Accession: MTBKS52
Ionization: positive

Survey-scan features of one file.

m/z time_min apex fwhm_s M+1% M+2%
158.959 0.32 8.2e1 25 - -
158.961 0.41 7.6e1 5 16 -
109.999 0.70 7.5e2 4 - -
111.007 0.70 2.8e2 4 - -
225.984 0.70 1.4e2 3 - -
413.876 0.70 1.3e2 3 - -
128.017 0.70 1.2e2 4 - -
114.986 0.70 1.2e2 4 - -
642.865 0.70 1.0e2 3 - -
151.033 0.70 1.0e2 4 - -
670.824 0.70 9.4e1 2 - -
214.914 0.70 7.5e1 3 - -
231.922 0.70 7.1e1 3 - -
524.896 0.70 6.9e1 2 - -
223.983 0.71 3.7e2 4 - -
182.958 0.71 3.5e2 4 - -
112.004 0.71 3.0e2 4 - -
200.969 0.71 2.3e2 4 - -
213.911 0.71 1.9e2 4 - -
254.939 0.71 1.7e2 4 - -
224.987 0.71 1.5e2 3 - -
382.923 0.71 1.3e2 3 - -
184.958 0.71 1.3e2 4 15 -
268.945 0.71 1.2e2 4 - -
183.961 0.71 1.1e2 3 - -
384.920 0.71 1.0e2 2 - -
669.827 0.71 9.7e1 2 - -
299.894 0.71 9.0e1 4 - -
112.966 0.71 7.3e1 4 - -
140.958 0.72 2.5e2 5 - -
948.543 0.77 1.5e2 3 - -
864.585 0.77 1.3e2 3 - -
780.622 0.77 1.2e2 2 - -
526.748 0.78 4.8e2 3 - -
274.870 0.78 3.7e2 3 - -
442.789 0.78 3.4e2 3 - -
694.663 0.78 1.7e2 3 - -
778.623 0.78 1.6e2 5 - -
862.585 0.78 1.4e2 3 - -
444.790 0.78 1.3e2 3 - -
1124.439 0.78 7.7e1 3 - -
290.839 0.79 3.0e3 4 - -
206.876 0.79 1.8e3 3 - -
542.718 0.79 1.3e3 3 - -
292.841 0.79 1.1e3 4 - -
458.760 0.79 1.0e3 2 - -
544.718 0.79 7.1e2 4 - -
460.759 0.79 5.0e2 3 - -
124.921 0.79 2.4e2 3 - -
626.684 0.79 2.0e2 3 - -
710.642 0.79 1.9e2 3 - -
718.595 0.79 1.9e2 4 - -
794.599 0.79 1.8e2 3 - -
712.638 0.79 1.4e2 3 - -
802.559 0.79 1.4e2 2 - -
868.543 0.79 1.1e2 2 - -
702.625 0.79 8.4e1 4 - -
122.919 0.80 1.0e3 3 - -
208.880 0.80 6.2e2 3 - -
882.554 0.80 7.4e1 2 - -
212.844 0.81 4.3e2 3 - -
185.028 0.82 7.3e2 2 - -
175.117 0.82 3.6e2 4 - -
171.014 0.82 3.2e2 2 - -
484.702 0.82 1.8e2 2 - -
854.540 0.82 7.8e1 2 - -
147.073 0.83 4.8e2 3 - -
446.746 0.83 2.0e2 3 - -
305.129 0.83 1.3e2 3 - -
130.044 0.85 4.5e2 3 - -
258.106 0.85 1.4e2 3 - -
148.054 0.85 5.8e2 3 9 -
104.068 0.85 1.2e2 2 - -
102.052 0.85 1.1e2 3 - -
215.015 0.86 8.5e1 3 - -
219.023 0.87 1.4e2 4 - -
263.010 0.92 4.2e2 7 - -
116.066 0.92 3.3e2 3 - -
247.042 0.92 8.0e1 6 - -
543.120 0.94 1.2e3 3 22 -
382.071 0.94 9.3e2 6 - -
325.105 0.94 8.1e2 4 - -
705.169 0.94 4.0e2 2 - -
127.035 0.94 3.9e2 3 - -
343.117 0.94 3.7e2 3 - -
145.046 0.94 2.7e2 3 - -
505.161 0.94 2.3e2 2 - -
685.224 0.94 1.7e2 2 - -
361.128 0.94 1.4e2 3 - -
384.073 0.94 1.2e2 6 - -
1047.282 0.94 1.2e2 2 - -
1407.410 0.94 1.1e2 5 - -
1209.341 0.94 9.4e1 2 - -
271.073 0.94 7.6e1 2 - -
432.162 0.94 6.8e1 4 - -
109.025 0.94 6.8e1 2 - -
145.047 0.95 2.5e2 3 - -
276.115 0.95 1.4e2 4 - -
490.165 0.95 1.3e2 4 - -
163.057 0.95 1.2e2 4 - -
326.115 0.95 1.2e2 2 - -
123.052 0.95 1.0e2 3 - -
381.055 0.96 3.0e3 4 - -
348.063 0.96 7.3e2 2 - -
707.200 0.96 1.2e2 4 - -
576.083 0.96 9.5e1 5 - -
541.127 0.96 9.2e1 3 41 -
383.072 0.96 7.1e2 6 - -
365.098 0.96 4.0e2 5 19 -
723.182 0.96 3.6e2 4 25 13
1065.289 0.96 1.8e2 4 45 23
738.138 0.96 1.7e2 5 63 -
476.154 0.96 1.1e2 6 - -
558.074 0.96 6.7e1 3 - -
396.025 0.97 8.1e1 3 - -
837.111 0.97 7.3e1 5 36 -
516.997 0.99 1.1e2 4 - -
118.084 1.01 7.8e1 7 - -
118.083 1.29 1.4e2 4 - -
348.061 1.30 8.4e2 4 18 -
364.059 1.30 8.1e1 4 - -
133.026 1.41 6.7e1 5 - -
150.056 1.42 1.1e2 5 - -
133.030 1.43 7.3e1 4 - -
169.010 1.48 2.0e2 3 8 -
242.985 1.48 1.3e2 4 - -
337.083 1.49 2.3e2 3 - -
393.978 1.50 1.8e2 3 - -
129.015 1.50 1.7e2 4 - -
438.972 1.50 1.6e2 3 - -
322.078 1.50 9.0e1 5 28 -
139.000 1.51 1.4e2 4 - -
165.050 1.68 2.7e2 8 14 -
123.040 1.69 2.8e2 8 14 -
322.079 1.81 2.0e2 5 20 -
332.127 1.83 1.7e2 3 13 -
307.072 1.88 5.2e2 4 30 -
613.149 1.88 5.1e2 3 28 19
182.075 1.88 4.5e2 3 11 -
165.050 1.88 3.0e2 3 - -
484.104 1.88 1.9e2 4 - -
136.072 1.88 1.8e2 3 10 -
355.070 1.88 1.3e2 3 - -
123.041 1.88 7.8e1 3 - -
130.049 1.88 7.1e1 4 - -
666.059 1.88 6.9e1 3 40 -
484.110 1.89 1.9e2 4 - -
101.019 1.89 1.4e2 3 5 -
308.078 1.89 1.4e2 5 - -
407.992 1.89 1.1e2 3 - -
132.097 1.96 3.6e2 3 - -
348.064 1.97 1.1e2 4 - -
269.104 1.98 2.1e2 2 - -
136.059 1.99 1.8e2 3 10 -
132.096 2.05 4.4e2 3 11 -
158.958 2.33 8.5e1 27 - -
166.078 2.55 6.2e2 5 - -
120.075 2.55 4.6e2 3 - -
167.086 2.55 1.0e2 3 - -
220.116 2.71 2.5e2 3 - -
219.048 2.79 9.9e1 2 - -
474.164 2.93 2.8e2 3 - -
235.144 3.10 8.8e1 3 - -
448.186 3.15 3.4e2 3 - -
449.182 3.15 8.1e1 3 - -
188.066 3.21 3.5e2 3 - -
561.229 3.26 2.0e2 2 29 -
158.959 3.46 9.7e1 103 - -
582.142 3.61 7.3e2 3 28 -
580.134 3.62 6.6e1 3 - -
595.156 3.79 1.4e2 3 - -
583.142 3.81 2.3e2 7 17 -
581.134 3.86 2.3e3 3 33 -
565.139 3.89 2.8e3 3 33 9
723.076 3.91 1.4e2 3 - -
665.071 3.92 1.3e2 3 32 23
611.138 3.93 5.6e3 3 - -
612.152 3.93 2.1e3 3 32 8
664.058 3.93 1.6e2 4 - -
643.140 3.93 1.4e2 4 25 -
633.127 3.93 1.1e2 3 - -
337.048 4.01 6.7e1 5 - -
565.140 4.07 2.1e3 3 31 8
245.183 4.07 7.5e1 3 - -
437.983 4.08 8.0e1 5 - -
730.029 4.08 1.2e2 2 65 -
339.054 4.09 1.7e3 2 - -
340.067 4.09 4.6e2 3 - -
449.094 4.12 1.4e3 3 - -
450.103 4.13 4.0e2 3 24 -
587.127 4.16 9.8e1 2 - -
565.138 4.17 3.6e3 4 34 9
547.128 4.17 1.2e2 4 - -
158.957 4.19 9.7e1 5 - -
236.175 4.26 3.2e2 5 - -
596.159 4.29 3.6e3 4 31 8
648.067 4.29 2.2e2 4 - -
433.102 4.30 3.5e2 2 25 -
649.071 4.30 1.8e2 3 36 32
617.136 4.30 1.6e2 4 32 -
1243.211 4.30 1.5e2 2 54 -
1242.223 4.30 1.2e2 3 - -
480.212 4.34 3.5e2 3 25 -
758.182 4.39 6.0e2 4 - -
565.145 4.39 1.4e2 2 - -
757.182 4.40 1.6e3 3 38 9
626.167 4.42 2.8e3 4 32 8
787.191 4.42 2.1e3 3 44 13
463.116 4.42 1.5e2 3 - -
647.151 4.42 1.4e2 4 - -
482.228 4.43 1.9e2 4 - -
678.078 4.43 1.7e2 4 - -
679.078 4.43 1.3e2 3 - -
1302.223 4.43 7.8e1 4 - -
480.211 4.47 2.9e2 3 - -
683.131 4.53 4.6e2 3 32 10
595.161 4.55 1.2e2 5 - -
433.104 4.56 3.1e2 3 - -
503.184 4.66 3.4e2 5 - -
311.122 4.66 1.0e2 3 - -
520.182 4.66 9.3e1 3 - -
503.179 4.67 3.5e2 3 - -
757.184 4.67 1.1e2 3 - -
538.221 4.67 8.8e1 4 - -
787.185 4.68 6.7e1 5 - -
147.040 4.69 1.6e2 3 - -
463.116 4.72 3.5e2 2 25 -
449.104 4.74 9.7e1 4 - -
823.183 4.85 9.2e1 4 - -
801.209 4.85 4.3e3 4 39 13
147.042 4.85 7.2e1 5 - -
741.186 4.86 2.1e3 4 38 13
177.051 4.86 6.9e1 3 - -
331.074 4.87 3.1e2 3 - -
771.194 4.88 7.0e3 4 38 13
493.123 4.88 3.1e2 3 - -
793.175 4.89 1.2e2 3 - -
825.121 4.89 9.1e1 4 - -
655.174 4.91 2.0e2 4 26 -
639.177 5.04 4.6e2 3 34 9
577.142 5.10 1.9e2 3 - -
741.186 5.12 2.5e2 4 38 -
625.169 5.12 1.1e2 4 - -
801.204 5.16 8.0e1 3 40 -
771.197 5.17 2.4e2 5 49 14
353.083 5.23 1.1e2 3 - -
859.171 5.27 2.2e2 3 47 19
493.115 5.30 2.8e3 3 32 -
985.248 5.30 2.9e2 3 44 17
353.079 5.30 1.2e2 7 - -
214.175 5.33 7.4e1 4 - -
493.123 5.51 1.8e2 5 - -
831.217 5.51 1.8e2 3 - -
689.193 5.54 3.4e2 4 34 10
719.204 5.54 1.5e2 3 45 -
690.194 5.54 1.3e2 4 28 -
158.958 5.60 1.3e2 97 - -
801.207 5.67 1.7e2 5 - -
802.221 5.67 6.9e1 5 - -
689.194 5.72 3.3e2 4 37 -
579.123 5.73 1.4e2 8 34 -
411.029 5.78 1.3e2 5 - -
775.187 6.06 7.0e1 4 - -
761.215 6.38 2.1e2 6 38 -
557.153 6.40 1.0e2 4 - -
130.965 6.60 7.2e1 77 - -
113.962 6.66 6.9e1 238 - -
158.959 6.85 1.4e2 263 - -
331.076 7.06 1.2e2 7 - -
293.209 7.14 6.7e1 7 - -
351.210 7.15 7.1e1 7 - -
128.950 7.34 6.8e1 32 - -
353.225 7.55 9.1e1 9 - -
295.226 7.55 6.8e1 5 - -
161.128 7.65 1.4e2 10 - -
238.062 7.65 7.3e1 10 - -
179.140 7.67 1.6e2 6 - -
549.298 7.92 9.5e1 14 46 -
549.293 8.00 9.2e1 3 - -
432.235 9.02 1.3e2 5 - -
409.158 9.06 1.8e2 8 - -
387.174 9.07 3.7e2 19 29 -
418.216 9.09 1.6e2 21 - -
432.230 9.11 1.3e2 13 - -
158.959 10.27 1.2e2 53 - -
518.315 10.56 1.7e2 16 - -
518.313 10.67 2.0e2 9 - -
158.960 11.01 8.1e1 8 - -
333.236 11.04 6.9e1 8 24 -
158.960 11.14 8.5e1 54 - -
521.338 11.21 8.3e1 8 - -
333.240 11.24 6.9e1 6 - -
478.288 11.37 1.5e2 7 - -
478.283 11.41 1.7e2 9 22 -
520.328 11.42 4.4e2 16 - -
521.335 11.45 1.4e2 12 - -
520.331 11.69 2.3e2 5 - -
357.256 11.99 1.0e2 20 - -
401.281 12.08 1.1e2 12 - -
313.232 12.09 7.4e1 14 - -
445.306 12.14 7.1e1 19 31 -
496.330 12.16 1.4e2 20 - -
139.986 13.09 6.7e1 26 - -
311.254 13.35 7.8e1 10 - -
311.250 13.45 8.7e1 6 - -
139.987 13.60 6.9e1 27 - -
139.985 13.67 6.9e1 5 - -
311.253 13.74 9.6e1 19 34 -
311.257 13.78 9.5e1 4 - -
139.984 13.83 7.6e1 9 - -
184.984 13.99 6.8e1 32 - -
139.986 14.16 8.4e1 31 - -
243.882 15.04 7.0e1 15 - -
113.013 15.10 8.6e1 40 - -
184.983 15.14 1.2e2 55 - -
140.994 15.15 9.2e1 21 - -
552.537 15.15 7.6e1 11 - -
182.961 15.15 6.8e1 18 - -
100.506 15.16 2.0e2 44 - -
112.515 15.16 8.3e1 42 - -
111.518 15.18 1.4e2 50 - -
141.980 15.18 9.8e1 12 - -
552.543 15.20 7.1e1 5 - -
139.986 15.20 1.8e2 50 - -
143.958 15.20 1.2e2 39 - -
112.013 15.25 3.8e2 51 - -
111.014 15.26 7.3e2 57 - -
140.992 15.26 8.3e1 31 - -
141.982 15.26 8.9e1 20 - -
522.495 15.27 7.5e1 15 - -
564.541 15.28 8.1e1 9 - -
576.538 15.28 6.9e1 16 - -
554.557 15.29 6.9e1 10 40 -
510.488 15.31 8.4e1 5 - -
536.509 15.35 9.2e1 17 - -
594.578 15.35 7.1e1 12 - -
590.551 15.37 6.8e1 6 - -
522.490 15.38 7.4e1 13 - -
524.508 15.41 8.2e1 28 - -
548.505 15.42 8.7e1 11 - -
622.616 15.42 8.3e1 9 - -
554.556 15.42 7.2e1 5 43 -
564.538 15.43 1.0e2 10 - -
608.601 15.43 7.0e1 8 - -
522.499 15.44 8.2e1 9 - -
510.496 15.46 7.9e1 11 - -
574.528 15.47 7.1e1 13 - -
560.510 15.47 6.8e1 9 - -
592.572 15.49 9.8e1 12 - -
620.604 15.49 8.2e1 16 - -
524.515 15.50 7.6e1 3 - -
596.593 15.51 7.8e1 12 - -
568.575 15.51 7.6e1 4 - -
534.493 15.53 7.1e1 31 - -
536.511 15.53 1.2e2 32 - -
594.584 15.53 7.4e1 8 - -
568.561 15.53 7.1e1 4 - -
143.959 15.54 9.8e1 4 - -
604.571 15.54 8.5e1 29 - -
588.536 15.54 7.1e1 21 - -
578.559 15.56 1.1e2 12 - -
634.612 15.57 8.0e1 12 - -
602.559 15.58 7.5e1 12 - -
548.510 15.59 9.2e1 25 - -
560.504 15.59 6.7e1 13 53 -
522.493 15.60 8.5e1 39 55 -
510.492 15.61 8.8e1 15 - -
588.541 15.61 8.0e1 9 - -
648.625 15.61 6.7e1 6 - -
338.335 15.63 1.9e2 5 - -
143.956 15.63 9.1e1 21 - -
384.339 15.63 7.3e1 5 - -
632.595 15.63 7.1e1 3 - -
632.604 15.65 7.0e1 5 - -
596.589 15.66 7.7e1 4 - -
630.583 15.66 6.9e1 10 - -
546.492 15.66 6.7e1 26 - -
548.517 15.67 8.3e1 5 - -
562.524 15.68 1.1e2 38 - -
540.539 15.68 9.5e1 36 - -
406.323 15.69 3.8e2 11 29 7
634.620 15.69 8.0e1 6 - -
338.338 15.69 2.3e2 11 28 -
384.345 15.69 8.5e1 4 - -
636.627 15.69 7.9e1 12 - -
610.606 15.69 6.7e1 3 - -
526.526 15.70 7.0e1 25 - -
407.323 15.71 1.5e2 5 - -
534.496 15.72 8.1e1 27 - -
550.521 15.73 1.1e2 6 - -
538.525 15.73 1.0e2 12 - -
606.576 15.74 1.0e2 4 - -
554.552 15.74 1.0e2 16 - -
574.522 15.74 7.1e1 10 - -
638.635 15.75 6.7e1 8 - -
576.539 15.79 1.1e2 37 - -
604.576 15.79 8.3e1 6 - -
620.603 15.80 9.5e1 8 - -
554.559 15.80 9.9e1 4 - -
608.602 15.80 9.3e1 15 - -
